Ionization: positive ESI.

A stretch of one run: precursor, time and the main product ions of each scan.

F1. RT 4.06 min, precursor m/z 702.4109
215.129(1000)
369.191(620)
367.164(603)
699.352(570)
693.389(562)
133.085(537)
700.373(471)
241.134(430)
199.133(388)
684.897(388)
184.071(380)
191.068(380)
275.100(380)
177.110(372)
437.191(372)
699.882(372)
351.137(364)
441.247(364)
699.296(364)
373.677(355)
253.140(339)
304.161(322)
109.102(314)
181.065(314)
325.207(314)
192.114(306)
89.057(297)
251.162(297)
353.103(297)
457.290(297)
268.161(289)
429.269(281)
503.256(281)
235.138(273)
245.210(273)
411.734(273)

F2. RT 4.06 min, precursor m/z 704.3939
704.387(1000)
701.909(508)
215.127(388)
701.379(254)
702.372(252)
89.060(218)
177.108(125)
133.085(93)
421.221(84)
478.718(78)
327.093(74)
693.398(70)
701.451(68)
483.206(67)
695.955(67)
143.106(66)
268.154(66)
590.135(66)
684.391(66)
701.307(66)
280.173(64)
419.204(64)
393.186(63)
451.196(63)
700.883(63)
596.844(61)
684.343(61)
695.414(61)
165.091(60)
247.111(60)
407.210(60)
235.119(59)
420.226(59)
679.885(59)
341.180(56)
649.436(56)

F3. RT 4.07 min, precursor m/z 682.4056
215.128(1000)
679.379(799)
680.393(635)
89.061(534)
177.114(413)
679.868(381)
199.133(365)
233.068(323)
259.137(296)
379.167(265)
567.190(259)
387.146(254)
331.141(249)
131.063(244)
184.072(233)
435.234(222)
462.707(222)
569.263(222)
369.198(217)
200.134(206)
205.118(206)
217.110(206)
294.179(206)
170.081(201)
559.391(201)
340.144(196)
475.302(196)
155.069(191)
185.106(191)
303.173(185)
323.040(185)
148.082(180)
178.126(180)
191.106(180)
245.072(180)
381.122(180)

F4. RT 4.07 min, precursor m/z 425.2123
425.215(1000)
423.234(175)
423.200(139)
422.724(109)
269.099(80)
393.222(75)
249.145(71)
223.123(69)
101.059(64)
163.072(62)
369.174(62)
406.269(62)
175.073(61)
375.212(61)
183.101(59)
221.133(59)
141.090(56)
231.108(55)
148.084(54)
307.154(54)
357.205(52)
185.105(51)
107.084(49)
132.092(48)
193.119(48)
422.248(48)
407.264(46)
272.157(45)
236.997(43)
258.160(43)
271.114(43)
275.084(43)
287.160(43)
351.241(43)
406.875(43)
308.162(42)

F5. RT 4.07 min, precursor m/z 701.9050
215.131(1000)
133.084(785)
699.397(711)
699.353(629)
695.417(437)
223.130(422)
699.295(400)
698.882(393)
149.100(385)
177.108(363)
389.203(341)
345.099(319)
509.322(319)
535.229(319)
331.042(311)
547.211(311)
689.865(311)
698.405(311)
299.124(304)
385.160(296)
494.695(296)
216.140(289)
475.224(289)
89.055(267)
665.352(267)
700.343(267)
626.380(259)
197.062(252)
528.251(252)
145.065(244)
151.083(244)
267.047(244)
371.183(244)
456.159(244)
613.702(244)
645.397(244)

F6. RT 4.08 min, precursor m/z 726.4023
726.407(1000)
724.398(420)
723.400(402)
215.129(275)
723.925(254)
706.396(130)
135.115(124)
288.155(122)
304.151(122)
184.071(119)
251.091(114)
161.118(109)
533.167(106)
393.233(104)
724.324(104)
164.106(101)
376.197(101)
382.152(101)
213.047(98)
375.203(98)
646.877(98)
723.991(98)
185.081(96)
403.219(96)
715.404(93)
325.147(91)
350.216(91)
724.497(91)
179.071(88)
232.141(88)
148.117(86)
180.081(86)
578.815(86)
637.342(86)
652.355(86)
269.068(83)

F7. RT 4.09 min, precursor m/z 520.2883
520.290(1000)
517.278(801)
199.128(530)
143.108(410)
155.106(394)
518.319(378)
317.171(358)
177.111(307)
518.285(247)
321.172(211)
371.185(203)
503.280(195)
176.143(187)
229.144(183)
137.094(179)
227.149(175)
155.083(167)
111.050(163)
121.056(163)
123.079(159)
127.072(159)
140.077(159)
169.084(159)
181.127(155)
215.125(147)
456.277(147)
305.156(143)
318.693(143)
340.161(143)
498.989(143)
163.109(139)
231.123(139)
291.155(139)
493.261(139)
118.074(135)
267.163(135)

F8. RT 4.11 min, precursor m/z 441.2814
441.281(1000)
439.232(340)
137.094(154)
189.110(118)
83.050(98)
404.177(98)
89.057(88)
295.229(88)
405.220(86)
423.254(84)
121.060(82)
97.061(76)
135.117(76)
158.109(74)
179.145(74)
93.070(70)
217.154(70)
247.166(70)
387.230(70)
127.110(68)
383.119(68)
166.095(66)
165.068(64)
219.109(64)
395.249(64)
411.151(64)
79.055(62)
128.079(62)
210.084(62)
407.254(62)
213.149(60)
159.085(58)
174.069(58)
309.239(58)
391.256(58)
161.059(56)

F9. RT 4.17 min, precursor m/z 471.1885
471.187(1000)
301.097(180)
455.230(177)
227.127(168)
245.068(116)
209.045(110)
469.241(106)
209.117(96)
263.075(96)
283.081(91)
435.271(90)
227.059(78)
246.065(66)
319.105(61)
468.229(59)
109.098(56)
245.139(56)
184.069(54)
183.096(53)
127.109(52)
337.202(52)
468.260(51)
133.097(50)
456.230(50)
99.043(48)
259.086(46)
249.152(45)
151.112(44)
171.034(44)
177.112(44)
179.039(44)
107.083(43)
271.160(43)
283.119(43)
342.190(43)
123.078(41)

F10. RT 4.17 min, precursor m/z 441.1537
285.023(1000)
423.127(802)
352.130(601)
139.112(418)
425.120(406)
439.256(393)
268.122(371)
179.108(324)
156.014(318)
287.019(236)
439.206(230)
167.107(223)
286.027(186)
423.291(186)
97.064(167)
137.056(157)
155.104(157)
271.166(157)
225.115(151)
405.166(151)
153.089(148)
163.077(148)
204.110(145)
219.144(145)
293.103(145)
119.085(138)
223.093(135)
272.112(135)
253.138(132)
143.103(129)
99.042(126)
132.012(126)
239.120(123)
352.690(123)
365.167(116)
421.285(116)

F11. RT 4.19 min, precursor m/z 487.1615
487.163(1000)
485.309(864)
227.126(597)
469.151(595)
261.041(575)
471.258(426)
243.031(311)
245.140(285)
262.044(161)
225.022(158)
485.169(116)
301.156(90)
470.156(87)
171.099(82)
485.248(81)
317.062(80)
125.096(78)
133.085(76)
228.133(71)
471.161(66)
223.024(65)
363.163(65)
299.058(59)
187.002(56)
287.045(55)
484.271(55)
413.128(54)
121.063(51)
181.117(51)
301.071(51)
244.033(49)
472.257(47)
468.171(46)
279.052(45)
143.106(42)
165.089(41)

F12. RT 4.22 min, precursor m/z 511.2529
511.250(1000)
509.265(157)
267.118(108)
509.237(105)
137.094(100)
508.324(79)
111.079(78)
133.102(78)
491.308(77)
175.111(72)
177.125(71)
209.116(69)
508.254(69)
150.097(68)
199.132(65)
492.277(64)
319.229(62)
253.142(61)
407.164(59)
457.295(59)
176.157(58)
201.177(58)
151.106(56)
475.309(56)
173.102(55)
183.110(55)
377.198(55)
211.132(52)
279.150(52)
492.324(52)
94.072(51)
190.092(51)
232.118(51)
253.098(51)
509.202(51)
337.239(49)
